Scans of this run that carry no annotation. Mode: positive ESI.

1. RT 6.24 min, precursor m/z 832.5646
216.064	5;
257.130	2;
268.265	2;
299.256	60;
300.257	11;
357.282	3;
379.218	4;
380.228	3;
395.257	2;
422.264	18;
423.275	6;
437.198	4;
437.262	8;
438.214	3;
438.274	6;
438.359	2;
439.196	3;
439.242	3;
440.203	2;
440.274	100;
441.197	2;
441.278	27;
442.281	4;
457.227	2;
516.302	3

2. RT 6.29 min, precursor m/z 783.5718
184.072	5;
189.164	2;
195.137	2;
215.180	2;
337.248	8;
338.255	2;
339.268	10;
340.276	2;
355.261	31;
356.266	7;
357.276	100;
358.280	26;
373.270	14;
374.274	5;
375.287	6;
504.302	3

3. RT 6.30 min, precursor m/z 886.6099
104.109	5;
105.111	3;
184.074	14;
413.266	7;
445.238	2;
476.309	4;
482.319	4;
483.250	16;
484.255	3;
494.321	100;
495.327	22;
496.331	8;
504.303	4;
520.335	3;
542.269	5;
542.322	53;
543.320	15

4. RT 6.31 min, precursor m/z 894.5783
104.108	11;
361.274	2;
367.241	3;
445.236	13;
482.324	2;
502.323	5;
504.304	100;
505.308	25;
506.309	4

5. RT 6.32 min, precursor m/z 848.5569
104.108	35;
175.142	2;
184.074	4;
185.099	2;
209.073	2;
240.128	2;
285.150	2;
285.233	8;
341.302	2;
410.315	3;
413.271	5;
418.259	2;
431.261	2;
441.136	2;
443.236	6;
445.230	32;
446.236	8;
456.784	2;
458.260	5;
459.304	5;
482.325	5;
502.334	8;
503.320	2;
504.216	3;
504.303	100;
505.307	24;
506.322	6;
515.327	2;
516.326	2;
566.310	2;
567.314	2;
569.324	3;
732.163	2;
807.996	2

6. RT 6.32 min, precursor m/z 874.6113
88.036	2;
104.108	13;
184.072	24;
185.077	3;
245.046	2;
337.270	3;
413.264	2;
446.243	2;
464.315	3;
465.300	2;
480.347	3;
481.321	4;
482.320	100;
483.326	28;
484.334	5;
485.323	2;
504.306	5

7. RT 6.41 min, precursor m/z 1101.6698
104.109	6;
159.088	2;
184.079	3;
355.269	3;
483.254	3;
520.176	2;
520.340	100;
521.340	28;
542.322	21;
543.314	5;
544.324	5;
566.315	8;
567.320	3;
568.321	2;
590.318	4;
638.328	3;
642.246	3;
747.254	2

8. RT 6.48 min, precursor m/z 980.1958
157.098	4;
175.119	20;
184.069	7;
228.128	7;
246.151	29;
257.133	5;
285.153	5;
317.190	17;
318.195	12;
329.201	9;
356.192	35;
357.196	12;
431.229	28;
432.230	12;
462.295	7;
488.255	85;
489.262	20;
490.251	6;
496.335	36;
497.337	9;
498.351	5;
518.268	9;
518.317	100;
519.326	26;
520.336	46;
521.338	6;
542.316	13;
559.289	34;
560.310	8;
672.382	9;
673.398	7;
801.437	10;
802.441	6;
914.489	10;
915.506	5;
972.886	4

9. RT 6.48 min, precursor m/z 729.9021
86.099	18;
102.054	15;
136.077	22;
145.092	9;
175.116	10;
184.069	19;
201.090	8;
215.133	7;
228.134	7;
243.131	21;
246.156	8;
249.167	8;
257.122	12;
285.150	8;
302.144	7;
314.174	14;
328.196	13;
356.198	17;
357.193	12;
378.210	7;
401.296	11;
406.186	9;
407.212	7;
431.233	17;
488.254	100;
489.257	28;
518.320	11;
552.301	15;
559.291	43;
560.295	12;
561.286	9;
578.273	10;
672.375	35;
673.376	10;
715.372	9;
727.424	8

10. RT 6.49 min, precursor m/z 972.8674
136.076	3;
175.119	22;
246.154	38;
247.157	3;
257.123	4;
317.191	26;
328.198	7;
356.190	27;
431.234	37;
432.233	6;
488.256	100;
489.261	26;
490.257	4;
496.335	24;
497.340	8;
508.337	7;
518.322	36;
519.322	9;
520.335	7;
542.263	3;
542.314	4;
552.316	4;
559.293	44;
560.297	17;
561.288	3;
672.374	21;
673.382	6;
674.383	4;
715.360	3;
801.419	24;
802.424	9;
828.471	3;
844.969	3;
914.501	9;
915.508	6;
916.525	3

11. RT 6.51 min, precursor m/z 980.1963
104.110	3;
175.119	5;
184.075	3;
228.139	3;
246.154	8;
317.192	7;
318.198	3;
328.192	6;
356.193	19;
431.237	6;
459.251	3;
462.289	4;
463.299	3;
487.291	3;
488.257	20;
489.261	9;
496.337	17;
497.341	8;
508.341	3;
518.319	100;
519.325	30;
520.337	31;
521.338	8;
522.352	2;
528.337	2;
542.322	2;
559.288	8;
672.374	7;
801.421	4;
802.431	4;
915.527	5

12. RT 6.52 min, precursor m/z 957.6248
104.112	3;
175.122	2;
184.073	89;
185.074	7;
479.327	2;
496.338	100;
497.343	24;
498.349	7;
518.326	14;
519.328	5;
542.321	3;
568.334	2

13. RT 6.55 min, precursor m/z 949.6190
104.108	7;
184.044	2;
184.073	57;
185.079	4;
313.272	3;
433.237	3;
454.298	4;
476.277	7;
478.327	5;
496.263	4;
496.338	100;
497.346	26;
498.253	12;
498.346	2;
499.278	2;
518.326	9;
519.315	3

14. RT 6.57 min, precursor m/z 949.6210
104.107	5;
184.073	10;
478.326	3;
496.336	100;
497.339	24;
498.343	5;
518.319	6

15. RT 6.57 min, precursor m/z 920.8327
104.109	5;
136.071	5;
148.057	6;
161.092	11;
185.098	6;
243.107	12;
275.134	10;
276.140	6;
302.133	5;
313.259	8;
314.143	10;
315.147	7;
328.201	8;
356.125	5;
356.189	11;
404.210	6;
429.243	6;
436.271	11;
441.256	6;
454.291	46;
455.298	5;
462.303	10;
472.293	6;
476.276	10;
484.261	6;
496.337	32;
497.335	18;
516.270	7;
518.260	7;
518.318	100;
519.327	19;
552.303	6;
556.242	5;
645.322	8;
758.405	6;
853.460	6

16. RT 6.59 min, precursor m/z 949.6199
104.108	5;
184.072	12;
478.326	2;
496.336	100;
497.340	25;
498.339	5

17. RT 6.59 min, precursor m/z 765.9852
104.107	25;
459.245	15;
460.247	3;
496.338	8;
497.346	3;
518.318	100;
519.319	27;
520.324	5;
762.999	2

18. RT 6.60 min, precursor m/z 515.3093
104.108	32;
146.981	5;
313.271	5;
459.245	100;
460.249	7

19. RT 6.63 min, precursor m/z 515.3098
86.097	2;
104.108	35;
146.981	4;
313.271	4;
459.245	100;
460.251	5

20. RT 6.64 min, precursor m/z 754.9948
104.107	26;
126.016	2;
145.094	2;
146.130	3;
172.095	2;
184.073	19;
185.074	6;
261.146	2;
295.184	3;
299.261	3;
339.281	3;
427.232	3;
459.246	11;
460.259	7;
479.324	5;
496.258	3;
496.338	100;
497.343	34;
498.339	10;
499.345	2;
518.239	5;
518.317	93;
519.260	3;
519.319	45;
520.326	9;
600.428	3;
629.219	3

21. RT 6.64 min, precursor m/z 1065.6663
104.109	7;
184.072	4;
496.337	100;
497.340	18;
498.338	5;
518.320	22;
519.324	5;
544.336	3;
568.338	4

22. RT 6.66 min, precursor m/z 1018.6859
104.108	22;
146.979	2;
184.072	75;
185.075	6;
459.241	6;
460.255	3;
478.332	2;
496.338	100;
497.340	23;
498.344	6;
504.342	3;
510.356	3;
518.318	46;
519.324	27;
520.332	8;
522.353	63;
523.356	23;
524.359	5;
544.339	21;
545.344	9;
625.450	3;
626.453	2;
1014.671	5;
1015.679	5;
1016.655	2;
1018.683	16

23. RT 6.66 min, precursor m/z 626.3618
106.071	6;
109.095	6;
110.060	7;
114.049	6;
122.061	33;
123.065	9;
134.058	9;
140.069	26;
152.072	37;
153.074	8;
172.132	6;
182.068	6;
185.075	7;
188.089	100;
189.094	14;
198.046	5;
206.101	25;
220.040	39;
221.044	7;
232.031	7;
245.225	5;
267.101	6;
272.015	7;
276.062	47;
277.057	9;
294.070	7;
306.068	7;
472.372	7;
524.304	11;
542.318	55;
543.327	14;
572.339	11;
573.342	7;
590.309	6;
590.347	9;
623.047	7

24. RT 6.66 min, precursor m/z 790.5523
104.107	28;
126.101	2;
146.984	4;
184.074	23;
185.077	6;
236.060	3;
255.061	2;
299.076	3;
300.255	2;
341.191	2;
383.197	2;
459.241	31;
460.245	13;
470.325	2;
485.259	3;
496.331	4;
518.321	100;
519.322	24;
520.325	12;
544.334	14

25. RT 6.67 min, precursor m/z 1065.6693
86.098	3;
104.107	7;
184.069	10;
299.267	3;
478.328	3;
496.337	100;
497.275	2;
497.345	23;
498.346	5;
518.270	3;
518.319	22;
519.317	6;
522.350	10;
542.315	3;
544.334	15;
545.352	5;
626.373	4;
1013.652	2;
1065.681	2

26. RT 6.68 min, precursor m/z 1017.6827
99.091	5;
104.107	39;
146.006	5;
171.111	6;
184.074	79;
185.073	12;
269.203	4;
345.143	4;
459.238	8;
481.306	5;
485.263	6;
496.192	4;
496.245	5;
496.333	93;
497.340	43;
498.338	5;
502.292	6;
503.285	11;
517.570	5;
518.315	100;
519.318	38;
522.280	4;
522.354	59;
523.355	26;
529.201	4;
540.362	4;
542.327	6;
544.334	68;
545.286	5;
545.330	24;
546.331	4;
564.229	4;
568.379	4;
638.131	6;
1014.652	8;
1017.688	31

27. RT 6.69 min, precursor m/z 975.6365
104.107	8;
184.072	7;
478.330	4;
496.255	3;
496.336	100;
497.339	25;
498.342	8;
502.285	4;
503.301	3;
518.316	12;
519.322	5;
544.339	3

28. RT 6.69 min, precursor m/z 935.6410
104.108	12;
105.110	3;
125.075	2;
184.072	10;
299.256	3;
333.095	2;
339.293	4;
438.291	3;
460.287	3;
478.332	5;
480.305	4;
493.257	2;
496.337	100;
497.176	3;
497.342	31;
498.340	11;
502.293	7;
518.318	15;
519.322	5;
544.348	5;
545.343	2;
561.329	2

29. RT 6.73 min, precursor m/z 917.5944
104.108	12;
155.011	2;
184.074	2;
216.057	2;
266.286	4;
284.294	5;
308.290	3;
339.286	41;
340.290	9;
419.248	4;
420.275	3;
438.293	56;
439.297	17;
440.302	3;
460.277	2;
462.296	15;
463.300	5;
480.306	80;
481.307	21;
482.265	8;
482.357	100;
483.361	17;
485.248	2;
522.351	4;
544.333	8;
545.339	3

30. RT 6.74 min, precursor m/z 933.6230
104.107	11;
184.073	13;
339.283	2;
420.284	2;
438.290	4;
460.278	5;
478.327	4;
482.358	4;
485.261	10;
486.263	3;
493.253	8;
496.336	100;
497.341	26;
498.343	6;
504.331	4;
518.318	3;
522.347	7;
523.363	2;
544.332	68;
545.334	18

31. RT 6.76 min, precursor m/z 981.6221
104.109	12;
184.073	2;
482.355	3;
485.259	11;
496.335	2;
502.323	3;
504.334	3;
505.349	2;
522.354	16;
523.352	5;
544.333	100;
545.337	32;
546.342	6

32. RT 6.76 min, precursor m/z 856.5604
86.100	3;
104.105	12;
173.105	2;
184.071	4;
374.110	2;
438.296	6;
482.263	2;
485.258	23;
486.263	12;
502.328	3;
504.334	3;
522.352	5;
544.334	100;
545.341	28;
546.335	5

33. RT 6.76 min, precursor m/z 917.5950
104.108	21;
142.016	3;
165.121	5;
184.071	17;
240.102	6;
285.293	4;
339.287	21;
364.255	5;
420.265	4;
438.297	65;
439.294	18;
445.757	4;
462.290	16;
464.302	3;
480.311	56;
480.340	100;
481.339	30;
482.255	6;
482.353	61;
483.357	13;
484.311	4;
484.378	6;
485.259	7;
502.326	4;
522.348	21;
544.337	53;
545.327	12;
546.219	4;
546.335	5

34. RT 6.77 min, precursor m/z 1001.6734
104.108	8;
184.073	5;
480.341	30;
481.343	8;
482.352	6;
483.362	3;
504.346	2;
522.352	100;
523.356	26;
524.357	4;
544.334	8;
545.338	2

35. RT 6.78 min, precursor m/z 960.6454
104.108	7;
184.073	8;
339.292	2;
480.342	29;
481.307	3;
481.345	7;
482.355	5;
504.346	3;
522.351	100;
523.356	30;
524.355	4;
544.337	5

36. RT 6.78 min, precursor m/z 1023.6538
104.111	2;
184.072	3;
480.331	2;
481.347	2;
482.359	2;
502.323	9;
503.321	3;
522.354	18;
523.355	6;
544.334	100;
545.342	32;
546.343	8

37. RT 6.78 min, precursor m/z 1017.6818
104.106	15;
184.071	19;
303.159	3;
311.108	3;
379.968	3;
438.297	4;
443.226	4;
453.205	4;
462.306	3;
480.340	14;
481.345	4;
485.254	5;
485.297	3;
486.254	7;
494.320	3;
496.331	22;
497.342	5;
502.329	7;
505.346	3;
514.320	3;
518.334	3;
522.353	100;
523.289	4;
523.361	37;
524.355	4;
525.350	3;
532.324	5;
544.334	92;
545.339	28;
560.295	3;
581.264	3;
667.375	3;
1017.696	5

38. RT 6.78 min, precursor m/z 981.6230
104.108	25;
105.096	3;
122.105	3;
155.010	3;
162.064	5;
184.073	13;
185.076	3;
237.078	3;
257.134	3;
297.241	5;
339.290	5;
365.290	3;
420.293	3;
443.256	8;
460.248	3;
461.278	3;
480.346	10;
481.305	4;
481.350	5;
482.352	6;
485.259	10;
496.335	3;
502.324	74;
503.326	16;
504.340	10;
505.321	3;
518.325	4;
522.355	25;
523.353	6;
524.359	3;
527.342	3;
544.334	100;
545.336	32;
546.337	4;
547.345	5;
677.355	3

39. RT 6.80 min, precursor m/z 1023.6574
104.108	9;
146.980	3;
196.005	2;
237.157	2;
438.296	2;
440.110	2;
443.262	3;
463.347	2;
480.339	4;
485.269	7;
486.262	3;
497.345	2;
498.296	3;
498.349	2;
502.321	17;
503.332	5;
510.359	3;
518.304	2;
522.356	17;
523.325	3;
523.361	7;
526.361	2;
532.341	3;
544.334	100;
545.264	2;
545.340	20;
546.349	3;
1020.701	2;
1021.637	2

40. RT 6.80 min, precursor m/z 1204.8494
104.111	5;
105.108	4;
155.111	3;
313.260	3;
480.329	4;
485.268	2;
502.286	3;
502.329	8;
522.358	12;
523.356	6;
531.263	2;
532.333	3;
533.342	3;
544.335	100;
544.547	3;
545.339	27;
546.329	4;
623.424	3;
652.448	3;
863.568	2

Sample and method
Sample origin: Mus musculus
Instrument: maXis 4G
Material: caecum
Treatment: vehicle
Extract: methanol-water (7:3)
Study: Bile acids gavage experiment
